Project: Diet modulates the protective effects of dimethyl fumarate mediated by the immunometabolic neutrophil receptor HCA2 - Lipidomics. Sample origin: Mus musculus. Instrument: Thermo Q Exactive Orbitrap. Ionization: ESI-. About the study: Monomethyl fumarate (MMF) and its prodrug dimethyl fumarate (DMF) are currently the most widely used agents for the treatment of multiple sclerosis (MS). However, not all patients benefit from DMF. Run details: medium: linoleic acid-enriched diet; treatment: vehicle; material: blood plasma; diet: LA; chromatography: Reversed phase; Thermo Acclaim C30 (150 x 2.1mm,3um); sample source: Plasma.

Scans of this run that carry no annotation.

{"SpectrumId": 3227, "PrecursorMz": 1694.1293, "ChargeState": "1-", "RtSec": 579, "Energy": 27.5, "mass_to_charge": [885.552, 886.557, 283.264, 303.233, 241.012, 419.257, 581.312, 304.237, 284.268, 152.997], "rel_int": [100, 78, 44, 43, 43, 21, 19, 10, 10, 9]}

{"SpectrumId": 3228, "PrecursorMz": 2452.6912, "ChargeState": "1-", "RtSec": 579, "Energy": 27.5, "mass_to_charge": [885.552, 283.264, 886.552, 303.234, 241.012, 581.307, 419.260, 223.002, 486.598, 1296.722], "rel_int": [100, 32, 30, 27, 22, 17, 11, 6, 6, 6]}

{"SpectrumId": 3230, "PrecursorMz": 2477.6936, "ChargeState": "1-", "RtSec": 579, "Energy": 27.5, "mass_to_charge": [885.549, 283.264, 886.556, 303.233, 241.013, 419.258, 957.806, 1252.900, 1004.796, 1244.205], "rel_int": [100, 32, 29, 25, 18, 11, 10, 10, 10, 10]}

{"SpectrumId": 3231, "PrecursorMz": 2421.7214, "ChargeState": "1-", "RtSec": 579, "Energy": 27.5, "mass_to_charge": [885.552, 305.248, 886.555, 283.264, 303.232, 241.013, 1713.028, 2187.362, 2349.291, 2206.444], "rel_int": [100, 34, 31, 18, 17, 16, 10, 9, 9, 9]}

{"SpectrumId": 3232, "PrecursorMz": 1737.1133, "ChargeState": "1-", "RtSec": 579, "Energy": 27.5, "mass_to_charge": [885.552, 886.554, 283.264, 241.013, 303.234, 581.311, 419.259, 360.904, 170.553, 192.913], "rel_int": [100, 57, 32, 28, 21, 17, 11, 7, 5, 5]}

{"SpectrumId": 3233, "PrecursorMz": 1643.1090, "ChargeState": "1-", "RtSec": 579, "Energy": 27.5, "mass_to_charge": [885.550, 241.013, 303.234, 283.264, 419.251, 1546.070, 588.761, 533.985, 398.227, 664.511], "rel_int": [100, 29, 27, 19, 18, 15, 13, 13, 12, 11]}

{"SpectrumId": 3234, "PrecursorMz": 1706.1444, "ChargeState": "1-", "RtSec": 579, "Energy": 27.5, "mass_to_charge": [885.557, 960.711, 871.670, 283.264, 385.983, 559.557, 303.233, 182.148, 222.662, 183.272], "rel_int": [100, 30, 27, 25, 25, 22, 21, 19, 19, 18]}

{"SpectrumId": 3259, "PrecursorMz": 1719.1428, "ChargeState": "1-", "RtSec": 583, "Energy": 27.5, "mass_to_charge": [885.551, 303.232, 283.265, 241.012, 626.548, 478.524, 677.300, 223.002, 301.097, 270.152], "rel_int": [100, 27, 24, 23, 11, 11, 11, 11, 10, 9]}

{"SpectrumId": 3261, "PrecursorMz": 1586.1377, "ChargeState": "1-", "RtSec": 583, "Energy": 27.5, "mass_to_charge": [279.234, 305.249, 255.235, 733.580, 1451.119, 529.680, 824.089, 256.237, 424.915, 345.277], "rel_int": [100, 98, 67, 32, 30, 28, 28, 23, 22, 21]}

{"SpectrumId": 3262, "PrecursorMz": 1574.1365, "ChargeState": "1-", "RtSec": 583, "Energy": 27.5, "mass_to_charge": [305.250, 255.234, 267.234, 281.250, 285.770, 407.465, 170.985, 146.599], "rel_int": [100, 49, 46, 39, 37, 35, 26, 23]}

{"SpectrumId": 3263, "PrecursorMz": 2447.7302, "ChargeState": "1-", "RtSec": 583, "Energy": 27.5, "mass_to_charge": [305.249, 1953.428, 2248.837, 2090.077, 1991.997, 1746.945, 886.560, 279.232, 343.906, 290.454], "rel_int": [100, 52, 50, 50, 47, 46, 42, 31, 31, 30]}

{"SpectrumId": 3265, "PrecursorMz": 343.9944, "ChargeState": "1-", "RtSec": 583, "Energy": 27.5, "mass_to_charge": [300.006, 343.997, 103.922, 256.016, 91.972, 309.240, 273.044, 171.223, 140.819, 86.925], "rel_int": [100, 38, 35, 35, 30, 27, 26, 26, 25, 24]}

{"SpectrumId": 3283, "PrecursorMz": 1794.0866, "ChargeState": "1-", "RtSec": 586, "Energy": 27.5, "mass_to_charge": [885.558, 250.052, 283.266, 241.351, 135.665, 173.864, 188.631, 185.268, 131.619, 127.313], "rel_int": [100, 36, 36, 31, 26, 25, 23, 22, 22, 21]}

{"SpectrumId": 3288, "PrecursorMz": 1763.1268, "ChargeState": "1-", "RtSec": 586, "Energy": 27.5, "mass_to_charge": [885.542, 241.013, 381.123, 303.234, 422.097, 284.787, 241.441, 237.325, 127.679], "rel_int": [100, 27, 24, 20, 18, 17, 17, 16, 13]}

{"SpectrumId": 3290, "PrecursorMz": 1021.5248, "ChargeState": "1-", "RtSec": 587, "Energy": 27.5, "mass_to_charge": [91.977, 885.548, 303.235, 283.264, 241.013, 920.869, 841.365, 1017.254, 488.176, 180.921], "rel_int": [100, 98, 52, 33, 31, 29, 26, 25, 25, 24]}

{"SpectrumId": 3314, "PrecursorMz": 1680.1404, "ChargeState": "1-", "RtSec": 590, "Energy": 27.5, "mass_to_charge": [1374.382, 738.612, 363.198, 183.100, 215.955, 175.549], "rel_int": [100, 93, 70, 66, 59, 49]}

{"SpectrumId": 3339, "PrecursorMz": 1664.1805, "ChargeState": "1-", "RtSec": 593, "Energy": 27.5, "mass_to_charge": [305.249, 281.249, 1241.011, 565.298, 779.086, 533.301, 850.984, 478.811, 293.975, 258.883], "rel_int": [100, 54, 36, 31, 31, 29, 29, 27, 27, 24]}

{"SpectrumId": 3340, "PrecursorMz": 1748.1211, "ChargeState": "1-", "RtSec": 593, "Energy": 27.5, "mass_to_charge": [376.240, 858.574, 268.076, 408.173, 126.724], "rel_int": [100, 96, 85, 84, 56]}

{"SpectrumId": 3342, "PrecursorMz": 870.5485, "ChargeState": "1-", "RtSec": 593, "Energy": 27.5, "mass_to_charge": [112.987, 91.975, 581.338, 574.380, 557.552], "rel_int": [100, 74, 17, 17, 16]}

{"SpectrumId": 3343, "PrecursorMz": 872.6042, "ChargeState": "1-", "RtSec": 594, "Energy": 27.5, "mass_to_charge": [89.025, 91.973, 305.248, 61.988, 650.768], "rel_int": [100, 39, 21, 20, 15]}

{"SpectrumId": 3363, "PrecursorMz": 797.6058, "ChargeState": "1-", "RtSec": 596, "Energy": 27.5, "mass_to_charge": [288.293, 241.218, 737.585, 466.294], "rel_int": [100, 37, 6, 4]}

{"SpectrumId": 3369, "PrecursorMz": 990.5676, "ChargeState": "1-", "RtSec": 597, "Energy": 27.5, "mass_to_charge": [112.987, 91.978, 942.898, 230.062, 838.020, 132.111], "rel_int": [100, 24, 9, 8, 7, 7]}

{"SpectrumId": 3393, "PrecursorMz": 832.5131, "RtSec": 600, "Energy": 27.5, "mass_to_charge": [329.248, 255.233, 91.977, 285.260, 697.117, 484.198, 449.659, 243.826, 331.135, 100.986], "rel_int": [100, 66, 65, 31, 18, 16, 15, 15, 14, 12]}

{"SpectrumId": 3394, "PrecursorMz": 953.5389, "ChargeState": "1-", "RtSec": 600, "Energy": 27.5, "mass_to_charge": [91.975, 885.549, 303.233, 283.264, 581.310, 419.257, 92.008], "rel_int": [100, 94, 59, 55, 36, 30, 21]}

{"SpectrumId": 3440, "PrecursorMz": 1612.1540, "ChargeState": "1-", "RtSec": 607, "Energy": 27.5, "mass_to_charge": [305.249, 255.233, 768.553, 277.218, 279.232, 283.265, 480.309, 778.055, 368.915, 223.275], "rel_int": [100, 39, 39, 28, 11, 11, 9, 8, 8, 7]}

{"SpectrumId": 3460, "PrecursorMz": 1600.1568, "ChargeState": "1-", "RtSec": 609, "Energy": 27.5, "mass_to_charge": [305.248, 279.233, 255.233, 269.249, 756.558, 306.253, 769.559, 768.560, 961.603, 757.558], "rel_int": [100, 83, 36, 34, 25, 23, 19, 18, 14, 14]}

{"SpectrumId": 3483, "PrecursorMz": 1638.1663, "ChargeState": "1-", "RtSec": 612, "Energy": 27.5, "mass_to_charge": [305.249, 281.248, 255.234, 794.569, 768.557, 331.264, 480.307, 506.330, 462.320, 580.625], "rel_int": [100, 25, 23, 21, 17, 16, 6, 5, 3, 3]}

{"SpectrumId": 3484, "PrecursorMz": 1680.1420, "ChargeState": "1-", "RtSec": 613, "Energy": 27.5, "mass_to_charge": [305.250, 255.232, 508.867, 726.783, 219.177, 306.252, 197.755, 174.881], "rel_int": [100, 30, 28, 25, 25, 24, 19, 16]}

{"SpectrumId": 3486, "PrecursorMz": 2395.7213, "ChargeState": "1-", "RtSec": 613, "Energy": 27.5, "mass_to_charge": [305.249, 768.554, 255.233, 480.311, 306.252, 769.556, 277.218, 1399.125, 517.038, 256.237], "rel_int": [100, 46, 32, 10, 9, 9, 7, 4, 4, 4]}

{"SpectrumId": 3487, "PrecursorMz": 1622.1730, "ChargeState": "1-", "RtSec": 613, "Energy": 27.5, "mass_to_charge": [305.248, 303.232, 255.234, 768.546, 878.292, 492.345, 480.311, 421.743, 395.888, 161.771], "rel_int": [100, 74, 29, 18, 16, 16, 14, 13, 11, 10]}

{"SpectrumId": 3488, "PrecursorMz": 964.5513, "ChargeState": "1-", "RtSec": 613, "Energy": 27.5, "mass_to_charge": [112.987, 91.978, 91.971, 519.549, 508.555, 592.030, 440.498, 365.145, 153.830, 357.040], "rel_int": [100, 53, 18, 7, 6, 6, 6, 6, 5, 5]}

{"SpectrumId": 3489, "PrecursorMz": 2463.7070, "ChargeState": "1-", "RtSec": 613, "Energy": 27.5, "mass_to_charge": [305.250, 768.562, 1512.213, 2372.998, 1660.030, 804.105, 1140.268, 718.015, 662.551, 405.138], "rel_int": [100, 57, 49, 47, 47, 41, 40, 37, 37, 35]}

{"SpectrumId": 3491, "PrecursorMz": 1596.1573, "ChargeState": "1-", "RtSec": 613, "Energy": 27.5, "mass_to_charge": [305.249, 303.234, 768.556, 1521.306, 255.231, 454.854, 144.220, 119.392], "rel_int": [100, 96, 50, 34, 30, 25, 16, 14]}

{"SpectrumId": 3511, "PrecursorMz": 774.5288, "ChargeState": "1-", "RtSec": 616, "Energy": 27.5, "mass_to_charge": [281.249, 255.233, 91.973, 281.218, 91.978], "rel_int": [100, 32, 5, 4, 4]}

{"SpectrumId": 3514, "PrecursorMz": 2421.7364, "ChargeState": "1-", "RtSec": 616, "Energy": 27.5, "mass_to_charge": [305.249, 255.233, 768.555, 1564.255, 794.559, 1046.233, 769.181, 281.250, 304.928, 498.042], "rel_int": [100, 26, 25, 10, 9, 9, 8, 8, 7, 6]}

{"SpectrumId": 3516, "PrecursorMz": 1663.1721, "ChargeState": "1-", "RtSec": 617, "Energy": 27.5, "mass_to_charge": [305.249, 327.233, 283.269, 255.234, 306.253, 818.585, 768.554, 819.575, 283.240, 769.559], "rel_int": [100, 50, 34, 30, 22, 21, 17, 16, 11, 11]}

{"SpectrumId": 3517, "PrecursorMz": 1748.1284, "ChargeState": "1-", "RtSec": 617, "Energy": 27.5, "mass_to_charge": [1671.822, 1320.286, 424.105, 416.400, 296.919, 263.097, 237.648, 284.629, 240.699, 134.183], "rel_int": [100, 93, 82, 79, 71, 70, 68, 67, 60, 49]}

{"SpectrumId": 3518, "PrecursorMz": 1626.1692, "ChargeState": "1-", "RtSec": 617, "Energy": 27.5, "mass_to_charge": [305.249, 279.234, 754.069, 1310.204, 558.719, 445.211, 197.796, 142.968, 170.925, 138.102], "rel_int": [100, 54, 50, 47, 45, 38, 27, 26, 25, 25]}

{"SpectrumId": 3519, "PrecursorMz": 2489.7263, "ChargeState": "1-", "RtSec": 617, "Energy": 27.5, "mass_to_charge": [305.250, 1231.751, 966.868, 327.623, 193.989, 369.759, 383.487, 187.888], "rel_int": [100, 89, 88, 61, 58, 52, 49, 43]}

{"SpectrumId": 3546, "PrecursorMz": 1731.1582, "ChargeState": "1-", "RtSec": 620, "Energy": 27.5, "mass_to_charge": [305.250, 923.648, 1053.208, 985.481, 274.998, 319.831, 164.808, 158.675, 122.238, 120.901], "rel_int": [100, 89, 69, 64, 51, 50, 48, 43, 40, 30]}

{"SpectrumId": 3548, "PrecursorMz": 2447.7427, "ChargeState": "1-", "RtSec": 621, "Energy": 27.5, "mass_to_charge": [305.248, 255.234, 768.552, 327.233, 1792.773, 1503.961, 1558.381, 1117.963, 927.799, 519.126], "rel_int": [100, 61, 40, 37, 28, 27, 25, 22, 22, 21]}

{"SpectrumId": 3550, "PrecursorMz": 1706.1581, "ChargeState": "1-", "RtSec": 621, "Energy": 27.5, "mass_to_charge": [506.544, 253.076, 159.196, 151.821, 146.809], "rel_int": [100, 61, 56, 47, 43]}

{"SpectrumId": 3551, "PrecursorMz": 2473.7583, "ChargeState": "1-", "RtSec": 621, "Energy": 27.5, "mass_to_charge": [305.249, 327.233, 1198.090, 1356.354, 283.266, 515.333, 281.250, 255.233, 497.475, 271.973], "rel_int": [100, 28, 24, 21, 21, 20, 19, 16, 16, 14]}

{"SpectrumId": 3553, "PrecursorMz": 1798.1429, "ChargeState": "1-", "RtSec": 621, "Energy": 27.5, "mass_to_charge": [710.501, 952.646, 1276.153, 488.066, 184.256, 146.565, 141.840], "rel_int": [100, 100, 93, 91, 56, 53, 50]}

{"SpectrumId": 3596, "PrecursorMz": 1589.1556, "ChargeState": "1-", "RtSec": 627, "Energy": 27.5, "mass_to_charge": [305.249, 281.249, 255.233, 744.559, 306.254, 745.560, 282.252, 768.557, 256.237, 769.563], "rel_int": [100, 98, 74, 36, 29, 25, 25, 17, 16, 14]}

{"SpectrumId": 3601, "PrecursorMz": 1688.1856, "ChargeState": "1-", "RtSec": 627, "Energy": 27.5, "mass_to_charge": [719.793, 330.557, 500.722, 453.588, 270.081, 193.118, 177.501, 180.498, 154.495, 126.788], "rel_int": [100, 98, 95, 93, 76, 75, 74, 73, 55, 53]}

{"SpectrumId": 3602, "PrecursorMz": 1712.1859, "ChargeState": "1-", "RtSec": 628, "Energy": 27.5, "mass_to_charge": [1259.892, 720.715, 1361.020, 589.265, 424.338, 327.234, 462.655, 363.533, 193.942, 165.041], "rel_int": [100, 98, 86, 80, 80, 76, 75, 74, 54, 53]}

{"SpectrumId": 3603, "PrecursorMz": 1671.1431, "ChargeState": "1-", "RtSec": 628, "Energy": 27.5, "mass_to_charge": [911.565, 283.264, 419.260, 1233.792, 1524.228, 612.751, 331.217, 312.972, 485.587, 121.484], "rel_int": [100, 41, 40, 31, 31, 29, 28, 26, 26, 14]}

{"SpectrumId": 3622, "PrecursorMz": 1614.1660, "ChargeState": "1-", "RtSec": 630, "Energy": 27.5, "mass_to_charge": [281.249, 305.249, 744.555, 794.569, 303.233, 255.234, 283.264, 406.175, 442.324, 384.706], "rel_int": [100, 60, 25, 23, 15, 14, 7, 6, 5, 5]}

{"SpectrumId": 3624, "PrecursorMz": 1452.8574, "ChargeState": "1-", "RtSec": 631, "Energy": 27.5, "mass_to_charge": [306.083, 1452.861, 1145.770, 158.047, 942.696, 218.067, 116.037, 618.576, 101.026, 113.026], "rel_int": [100, 93, 24, 20, 16, 14, 12, 12, 11, 10]}

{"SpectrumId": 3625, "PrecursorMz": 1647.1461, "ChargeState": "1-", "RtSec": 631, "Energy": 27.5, "mass_to_charge": [887.566, 305.249, 283.265, 581.310, 419.257, 241.012, 456.555, 280.970, 818.218, 152.997], "rel_int": [100, 29, 22, 15, 14, 13, 8, 8, 8, 7]}

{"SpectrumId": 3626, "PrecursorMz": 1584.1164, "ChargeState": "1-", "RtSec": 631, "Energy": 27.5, "mass_to_charge": [303.233, 824.545, 283.263, 1353.160, 904.777, 1245.044, 663.859, 607.589, 259.244, 611.098], "rel_int": [100, 39, 36, 11, 10, 10, 9, 9, 8, 8]}

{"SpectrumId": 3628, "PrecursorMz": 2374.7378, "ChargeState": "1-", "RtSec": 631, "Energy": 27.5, "mass_to_charge": [281.249, 255.233, 305.250, 744.555, 2370.296, 1285.761, 1871.526, 484.485, 303.236, 282.893], "rel_int": [100, 36, 36, 32, 21, 18, 18, 15, 14, 13]}

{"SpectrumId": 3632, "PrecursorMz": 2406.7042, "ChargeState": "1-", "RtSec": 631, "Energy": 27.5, "mass_to_charge": [887.560, 888.580, 1649.062, 419.260, 1800.855, 283.262, 300.539, 280.293, 253.701], "rel_int": [100, 27, 23, 21, 20, 19, 17, 14, 13]}

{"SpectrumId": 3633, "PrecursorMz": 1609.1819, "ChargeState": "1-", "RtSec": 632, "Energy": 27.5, "mass_to_charge": [281.249, 1286.189, 1285.370, 1088.768, 775.691, 147.584, 156.091], "rel_int": [100, 49, 45, 45, 42, 24, 24]}

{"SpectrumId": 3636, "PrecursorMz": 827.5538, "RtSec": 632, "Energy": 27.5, "mass_to_charge": [91.977, 304.237, 303.232, 283.264, 284.267, 305.240, 165.993, 375.399, 145.159, 570.861], "rel_int": [100, 86, 61, 38, 33, 32, 28, 28, 27, 27]}

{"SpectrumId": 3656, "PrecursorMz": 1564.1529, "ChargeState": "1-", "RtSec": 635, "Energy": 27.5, "mass_to_charge": [281.249, 744.556, 255.233, 480.311], "rel_int": [100, 35, 31, 7]}

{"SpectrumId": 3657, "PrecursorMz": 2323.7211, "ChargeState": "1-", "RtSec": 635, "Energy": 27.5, "mass_to_charge": [281.249, 744.556, 255.233, 745.560, 282.252, 480.310], "rel_int": [100, 47, 31, 10, 7, 7]}

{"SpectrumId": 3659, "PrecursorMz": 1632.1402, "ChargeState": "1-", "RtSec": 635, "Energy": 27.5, "mass_to_charge": [112.987, 281.249, 255.233, 282.252, 1495.625, 267.892, 204.022, 205.065, 134.564, 116.842], "rel_int": [100, 42, 17, 10, 9, 6, 6, 6, 4, 4]}

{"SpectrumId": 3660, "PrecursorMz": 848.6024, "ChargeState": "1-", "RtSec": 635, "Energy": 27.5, "mass_to_charge": [89.025, 281.249, 91.975, 255.234], "rel_int": [100, 18, 14, 6]}

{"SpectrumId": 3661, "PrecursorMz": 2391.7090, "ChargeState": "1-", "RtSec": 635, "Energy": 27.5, "mass_to_charge": [281.249, 744.557, 255.234, 1893.587, 649.068, 374.927], "rel_int": [100, 63, 36, 22, 17, 15]}

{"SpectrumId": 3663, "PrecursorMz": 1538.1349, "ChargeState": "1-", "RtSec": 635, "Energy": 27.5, "mass_to_charge": [281.249, 255.234, 718.540, 744.558, 227.203, 1528.900, 887.995, 1078.711, 598.820, 538.536], "rel_int": [100, 93, 32, 31, 24, 11, 9, 8, 8, 8]}

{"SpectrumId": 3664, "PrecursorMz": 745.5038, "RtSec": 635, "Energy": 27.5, "mass_to_charge": [281.249, 282.252, 255.233, 256.237, 168.044, 224.069], "rel_int": [100, 72, 36, 25, 6, 3]}

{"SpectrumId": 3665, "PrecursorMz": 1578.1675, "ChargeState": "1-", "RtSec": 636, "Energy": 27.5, "mass_to_charge": [281.249, 255.234, 744.557, 480.310, 443.775, 1224.052, 450.668, 304.299, 785.412, 506.293], "rel_int": [100, 35, 33, 8, 7, 7, 6, 6, 6, 5]}

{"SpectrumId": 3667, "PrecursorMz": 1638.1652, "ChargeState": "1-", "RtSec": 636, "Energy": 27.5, "mass_to_charge": [281.250, 327.236, 818.586, 744.560, 283.267, 1568.393, 651.349, 609.185, 612.378, 303.305], "rel_int": [100, 78, 48, 46, 46, 31, 26, 26, 25, 21]}

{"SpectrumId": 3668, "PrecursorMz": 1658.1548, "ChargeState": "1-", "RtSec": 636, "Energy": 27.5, "mass_to_charge": [281.248, 800.216, 311.513, 208.701, 162.142, 176.142, 172.537], "rel_int": [100, 60, 54, 44, 39, 39, 32]}

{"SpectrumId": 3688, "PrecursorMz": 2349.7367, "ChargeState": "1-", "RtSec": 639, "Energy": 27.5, "mass_to_charge": [281.249, 744.556, 255.233, 770.571, 282.252, 745.561, 480.310], "rel_int": [100, 27, 17, 14, 7, 5, 3]}

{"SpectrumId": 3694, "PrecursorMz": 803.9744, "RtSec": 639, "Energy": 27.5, "mass_to_charge": [281.249, 255.234, 744.556, 480.310, 253.218, 168.044], "rel_int": [100, 34, 6, 4, 4, 3]}

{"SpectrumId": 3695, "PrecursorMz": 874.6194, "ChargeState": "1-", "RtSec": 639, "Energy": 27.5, "mass_to_charge": [89.025, 112.987, 281.248, 717.356, 113.990, 91.975, 638.874, 608.429, 166.125, 62.941], "rel_int": [100, 81, 27, 8, 8, 8, 8, 6, 6, 5]}

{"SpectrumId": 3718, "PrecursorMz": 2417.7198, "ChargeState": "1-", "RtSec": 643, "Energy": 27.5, "mass_to_charge": [281.248, 1399.526, 987.823, 744.569, 867.999, 546.387, 866.382, 430.393, 422.296, 355.604], "rel_int": [100, 31, 31, 30, 28, 28, 27, 26, 23, 21]}

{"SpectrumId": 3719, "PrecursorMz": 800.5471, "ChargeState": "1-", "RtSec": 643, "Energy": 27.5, "mass_to_charge": [279.233, 283.264, 91.976, 800.549, 152.997, 712.161, 538.313], "rel_int": [100, 29, 11, 4, 3, 3, 3]}

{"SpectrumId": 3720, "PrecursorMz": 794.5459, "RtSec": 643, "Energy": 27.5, "mass_to_charge": [303.233, 281.249, 283.264, 91.977, 255.232, 259.243, 305.248, 168.044, 253.218, 224.070], "rel_int": [100, 73, 61, 28, 16, 11, 10, 10, 8, 5]}

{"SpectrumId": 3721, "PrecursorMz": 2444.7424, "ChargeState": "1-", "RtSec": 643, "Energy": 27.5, "mass_to_charge": [281.248, 2296.822, 1911.165, 1010.127, 771.855, 791.061, 288.635, 297.911, 196.887], "rel_int": [100, 65, 60, 45, 45, 45, 39, 39, 31]}

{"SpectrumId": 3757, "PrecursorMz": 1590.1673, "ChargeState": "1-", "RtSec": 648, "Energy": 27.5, "mass_to_charge": [281.249, 770.571, 744.554, 255.233, 253.218, 307.263, 283.266, 480.312], "rel_int": [100, 19, 18, 12, 9, 6, 4, 4]}

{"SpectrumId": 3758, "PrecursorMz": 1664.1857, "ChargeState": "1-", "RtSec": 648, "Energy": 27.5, "mass_to_charge": [303.233, 283.264, 304.236, 794.572, 795.576, 508.341, 284.268, 259.243, 509.345, 168.044], "rel_int": [100, 43, 24, 23, 20, 9, 9, 6, 3, 3]}

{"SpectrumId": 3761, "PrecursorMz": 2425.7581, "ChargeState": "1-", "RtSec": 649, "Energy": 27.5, "mass_to_charge": [303.233, 281.249, 283.264, 794.570, 795.574, 744.559, 304.237, 255.233, 745.559, 508.339], "rel_int": [100, 71, 52, 45, 25, 23, 21, 15, 11, 10]}

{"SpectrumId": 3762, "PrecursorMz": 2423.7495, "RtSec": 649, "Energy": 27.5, "mass_to_charge": [303.233, 794.571, 283.265, 281.249, 744.555, 508.340, 255.234, 1207.419, 253.216, 650.689], "rel_int": [100, 59, 55, 47, 28, 23, 19, 12, 10, 9]}

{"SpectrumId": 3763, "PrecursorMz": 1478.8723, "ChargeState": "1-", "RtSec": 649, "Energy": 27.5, "mass_to_charge": [1478.866, 306.083, 1171.768, 158.047, 968.702, 218.068, 769.258, 501.222, 904.988, 414.350], "rel_int": [100, 93, 23, 22, 17, 16, 15, 15, 13, 13]}

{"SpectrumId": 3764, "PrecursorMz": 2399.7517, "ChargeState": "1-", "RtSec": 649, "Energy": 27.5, "mass_to_charge": [281.249, 303.232, 770.574, 744.559, 794.572, 255.234, 283.265, 1630.433, 253.217, 1548.382], "rel_int": [100, 40, 32, 22, 22, 22, 22, 9, 9, 8]}

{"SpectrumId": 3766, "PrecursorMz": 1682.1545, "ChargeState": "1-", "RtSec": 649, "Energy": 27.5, "mass_to_charge": [1369.229, 1117.698, 303.234, 376.847, 232.003, 205.936, 182.463, 175.304, 117.166], "rel_int": [100, 89, 86, 69, 52, 51, 51, 44, 36]}

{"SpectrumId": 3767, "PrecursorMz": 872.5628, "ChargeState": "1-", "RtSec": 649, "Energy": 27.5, "mass_to_charge": [112.987, 91.974, 61.988, 490.042, 313.929, 294.263, 87.009, 291.176, 151.172], "rel_int": [100, 47, 21, 6, 6, 5, 5, 5, 5]}

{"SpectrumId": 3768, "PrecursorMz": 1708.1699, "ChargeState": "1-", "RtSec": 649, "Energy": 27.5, "mass_to_charge": [1705.906, 428.357, 727.474, 406.093, 308.878, 514.695, 325.996, 175.762], "rel_int": [100, 92, 84, 84, 82, 80, 67, 51]}

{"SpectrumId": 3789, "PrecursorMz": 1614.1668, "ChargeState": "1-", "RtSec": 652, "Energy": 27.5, "mass_to_charge": [303.233, 281.249, 283.265, 794.571, 744.556, 255.233, 253.217, 508.342, 259.243, 480.310], "rel_int": [100, 90, 52, 37, 36, 28, 22, 11, 6, 4]}

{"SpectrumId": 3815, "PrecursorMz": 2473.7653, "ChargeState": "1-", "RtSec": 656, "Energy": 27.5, "mass_to_charge": [303.233, 283.264, 794.571, 508.342, 259.244, 2377.851, 304.237, 2011.287, 795.572, 1486.460], "rel_int": [100, 52, 45, 11, 7, 6, 6, 6, 6, 5]}

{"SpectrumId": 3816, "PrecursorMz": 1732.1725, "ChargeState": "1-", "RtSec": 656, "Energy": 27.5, "mass_to_charge": [303.234, 283.266, 794.568, 1432.057, 522.566, 1125.778, 718.838, 494.302, 469.470, 266.968], "rel_int": [100, 63, 47, 40, 35, 34, 32, 29, 28, 24]}

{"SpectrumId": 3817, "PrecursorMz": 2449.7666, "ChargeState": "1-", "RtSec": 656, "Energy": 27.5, "mass_to_charge": [303.233, 281.249, 794.568, 283.264, 307.265, 770.571, 1705.930, 1182.964, 521.221, 360.969], "rel_int": [100, 54, 52, 50, 26, 24, 11, 9, 9, 8]}

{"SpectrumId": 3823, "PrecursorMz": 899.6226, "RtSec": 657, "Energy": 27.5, "mass_to_charge": [89.025, 91.973, 112.987, 91.979, 303.233, 508.276, 572.115, 495.773, 485.657, 426.884], "rel_int": [100, 71, 69, 30, 20, 11, 8, 8, 8, 8]}

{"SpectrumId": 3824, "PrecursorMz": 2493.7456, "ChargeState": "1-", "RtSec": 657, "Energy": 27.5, "mass_to_charge": [2477.524, 531.474, 617.508, 381.624, 303.234, 507.316, 275.007, 381.740, 341.270, 289.986], "rel_int": [100, 86, 79, 77, 75, 74, 70, 66, 61, 58]}

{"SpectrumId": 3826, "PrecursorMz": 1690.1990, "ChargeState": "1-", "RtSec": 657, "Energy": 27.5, "mass_to_charge": [303.233, 1466.349, 1032.860, 329.250, 1491.099, 652.123, 639.698, 248.876, 237.388, 243.691], "rel_int": [100, 55, 50, 45, 44, 44, 43, 32, 31, 28]}

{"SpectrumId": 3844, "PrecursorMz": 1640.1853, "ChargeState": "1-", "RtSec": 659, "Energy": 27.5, "mass_to_charge": [303.234, 281.249, 283.264, 794.569, 770.573, 307.265, 279.233, 255.234, 508.340, 585.595], "rel_int": [100, 69, 69, 51, 48, 41, 40, 21, 20, 7]}

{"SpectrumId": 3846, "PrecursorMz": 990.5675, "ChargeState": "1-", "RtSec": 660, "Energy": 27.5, "mass_to_charge": [112.987, 91.974, 719.677, 959.923, 643.711, 775.486, 159.205], "rel_int": [100, 26, 8, 8, 7, 7, 7]}

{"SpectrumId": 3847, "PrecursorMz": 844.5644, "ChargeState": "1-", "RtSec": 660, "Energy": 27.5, "mass_to_charge": [303.233, 283.264, 279.233, 281.248, 91.975, 307.264, 259.245, 700.868, 544.463, 283.824], "rel_int": [100, 82, 75, 68, 47, 32, 16, 15, 13, 12]}

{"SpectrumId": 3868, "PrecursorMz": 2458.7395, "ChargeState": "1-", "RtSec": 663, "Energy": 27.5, "mass_to_charge": [887.567, 305.249, 283.265, 888.572, 241.013, 581.312, 419.258, 223.001, 887.393], "rel_int": [100, 24, 20, 19, 17, 14, 10, 5, 4]}

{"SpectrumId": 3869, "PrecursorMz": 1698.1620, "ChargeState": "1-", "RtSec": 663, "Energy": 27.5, "mass_to_charge": [887.566, 888.569, 305.249, 283.265, 419.256, 241.012, 599.319, 581.312, 1646.819, 306.253], "rel_int": [100, 53, 37, 33, 22, 22, 15, 11, 11, 11]}

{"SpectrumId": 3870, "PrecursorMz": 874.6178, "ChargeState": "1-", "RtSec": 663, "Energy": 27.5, "mass_to_charge": [89.025, 279.233, 91.974, 283.264], "rel_int": [100, 19, 9, 9]}

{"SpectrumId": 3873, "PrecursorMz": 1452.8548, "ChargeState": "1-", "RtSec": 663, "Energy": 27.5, "mass_to_charge": [306.084, 704.899, 664.529, 270.206], "rel_int": [100, 54, 54, 54]}

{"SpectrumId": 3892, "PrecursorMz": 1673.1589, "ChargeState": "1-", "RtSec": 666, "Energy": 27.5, "mass_to_charge": [887.567, 888.570, 305.249, 283.264, 241.013, 581.310, 419.257, 306.252, 152.997, 284.268], "rel_int": [100, 86, 49, 42, 36, 21, 21, 12, 10, 8]}

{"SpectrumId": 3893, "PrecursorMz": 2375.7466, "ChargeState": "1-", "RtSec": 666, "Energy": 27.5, "mass_to_charge": [279.233, 770.571, 283.265, 281.249, 744.552, 508.339, 2211.420, 1232.674, 385.842, 352.997], "rel_int": [100, 52, 45, 37, 21, 16, 15, 13, 11, 11]}

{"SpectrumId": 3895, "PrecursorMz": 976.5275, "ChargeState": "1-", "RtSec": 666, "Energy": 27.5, "mass_to_charge": [91.973, 91.979, 146.940, 536.520, 336.225, 799.391, 222.172, 935.351], "rel_int": [100, 69, 56, 55, 53, 53, 48, 47]}

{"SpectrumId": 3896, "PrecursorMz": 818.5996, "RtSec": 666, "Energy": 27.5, "mass_to_charge": [281.249, 269.248, 91.974, 419.840, 263.024, 447.779, 162.911, 185.870], "rel_int": [100, 34, 27, 8, 8, 7, 7, 6]}

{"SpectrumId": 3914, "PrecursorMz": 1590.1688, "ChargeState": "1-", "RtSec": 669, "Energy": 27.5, "mass_to_charge": [279.233, 281.249, 283.265, 255.233, 280.238, 744.548, 770.572, 745.558, 771.577, 253.218], "rel_int": [100, 68, 32, 23, 22, 19, 19, 17, 17, 14]}

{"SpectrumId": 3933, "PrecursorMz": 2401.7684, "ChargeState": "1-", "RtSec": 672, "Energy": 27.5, "mass_to_charge": [279.233, 770.572, 283.264, 771.576, 280.236, 508.342], "rel_int": [100, 52, 34, 13, 8, 7]}

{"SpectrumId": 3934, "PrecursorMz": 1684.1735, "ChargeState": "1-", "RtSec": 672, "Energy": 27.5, "mass_to_charge": [279.232, 283.265, 770.576, 280.237, 771.576, 588.121, 1566.292, 754.695, 411.252, 500.305], "rel_int": [100, 38, 37, 26, 19, 16, 16, 16, 15, 15]}

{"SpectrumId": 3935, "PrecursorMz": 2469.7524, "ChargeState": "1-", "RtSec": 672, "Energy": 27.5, "mass_to_charge": [279.233, 770.571, 283.265, 771.579, 526.615, 733.330, 211.955, 356.528, 310.410, 170.540], "rel_int": [100, 49, 31, 17, 13, 13, 11, 11, 10, 9]}

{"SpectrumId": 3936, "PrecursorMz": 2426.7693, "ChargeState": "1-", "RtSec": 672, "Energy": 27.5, "mass_to_charge": [279.233, 283.264, 770.571, 303.233, 794.571, 280.236, 1625.720, 795.578, 1335.056, 771.569], "rel_int": [100, 56, 31, 30, 16, 14, 10, 10, 9, 8]}

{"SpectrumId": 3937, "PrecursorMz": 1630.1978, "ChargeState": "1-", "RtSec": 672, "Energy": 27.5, "mass_to_charge": [279.233, 283.264, 280.236, 771.579, 770.573, 1371.619, 1167.422, 1239.459, 1448.236, 1594.669], "rel_int": [100, 38, 24, 24, 19, 12, 12, 11, 10, 10]}

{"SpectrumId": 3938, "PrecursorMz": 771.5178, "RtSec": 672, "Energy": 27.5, "mass_to_charge": [279.233, 280.236, 283.264, 284.268, 91.974, 168.044], "rel_int": [100, 66, 31, 24, 7, 5]}

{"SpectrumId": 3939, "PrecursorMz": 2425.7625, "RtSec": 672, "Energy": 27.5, "mass_to_charge": [279.233, 283.264, 303.233, 770.570, 1088.839, 811.278, 588.932, 359.341, 838.644, 367.529], "rel_int": [100, 69, 64, 41, 38, 38, 35, 34, 33, 30]}

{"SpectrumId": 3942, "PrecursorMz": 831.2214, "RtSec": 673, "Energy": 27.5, "mass_to_charge": [279.233, 283.264, 280.237, 284.268, 168.044, 508.342, 770.571], "rel_int": [100, 33, 23, 8, 4, 4, 4]}

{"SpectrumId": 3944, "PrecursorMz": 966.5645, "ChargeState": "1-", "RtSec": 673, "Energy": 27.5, "mass_to_charge": [112.987, 91.974, 171.095, 233.970], "rel_int": [100, 85, 11, 10]}

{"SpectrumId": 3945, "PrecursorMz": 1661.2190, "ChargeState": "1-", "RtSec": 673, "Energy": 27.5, "mass_to_charge": [895.230, 1170.705, 702.792, 416.946, 389.199, 141.553, 193.675, 178.714, 155.922], "rel_int": [100, 98, 96, 88, 79, 65, 64, 61, 54]}

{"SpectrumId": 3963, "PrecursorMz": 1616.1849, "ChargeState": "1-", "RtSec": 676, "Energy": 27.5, "mass_to_charge": [279.233, 283.264, 770.572, 280.236, 771.575, 284.268, 508.342], "rel_int": [100, 34, 24, 21, 18, 8, 6]}

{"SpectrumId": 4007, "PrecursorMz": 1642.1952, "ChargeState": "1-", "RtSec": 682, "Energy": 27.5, "mass_to_charge": [279.233, 283.264, 303.233, 1026.141, 481.588, 435.859, 281.250, 216.353, 336.779, 277.765], "rel_int": [100, 39, 28, 23, 23, 20, 18, 17, 16, 16]}

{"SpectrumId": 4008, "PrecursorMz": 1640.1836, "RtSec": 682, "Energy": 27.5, "mass_to_charge": [279.234, 303.233, 283.264, 770.579, 793.627, 794.610, 1535.760, 722.071, 1460.602, 591.782], "rel_int": [100, 75, 52, 44, 39, 31, 27, 26, 25, 23]}

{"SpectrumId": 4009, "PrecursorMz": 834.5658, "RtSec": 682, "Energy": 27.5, "mass_to_charge": [303.233, 283.266, 280.237, 281.239, 279.233, 91.975, 327.234, 284.268, 259.243, 282.243], "rel_int": [100, 44, 18, 15, 12, 12, 10, 9, 8, 7]}

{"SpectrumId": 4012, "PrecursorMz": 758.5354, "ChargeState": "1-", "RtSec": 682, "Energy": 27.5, "mass_to_charge": [281.249, 91.978, 269.249, 91.971, 253.218, 704.452, 145.839, 354.254, 470.416], "rel_int": [100, 21, 16, 12, 10, 7, 7, 6, 6]}

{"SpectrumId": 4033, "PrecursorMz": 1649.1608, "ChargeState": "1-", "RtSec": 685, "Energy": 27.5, "mass_to_charge": [863.564, 864.568, 283.265, 281.248, 241.011, 419.259, 409.171, 284.269, 490.248, 297.038], "rel_int": [100, 81, 40, 26, 24, 20, 11, 11, 10, 9]}

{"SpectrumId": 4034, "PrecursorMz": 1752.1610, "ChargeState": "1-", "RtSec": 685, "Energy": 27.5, "mass_to_charge": [1066.553, 279.234, 420.089, 309.292, 249.020, 140.050, 218.996, 215.070, 135.581, 160.854], "rel_int": [100, 86, 71, 71, 68, 60, 59, 57, 55, 50]}
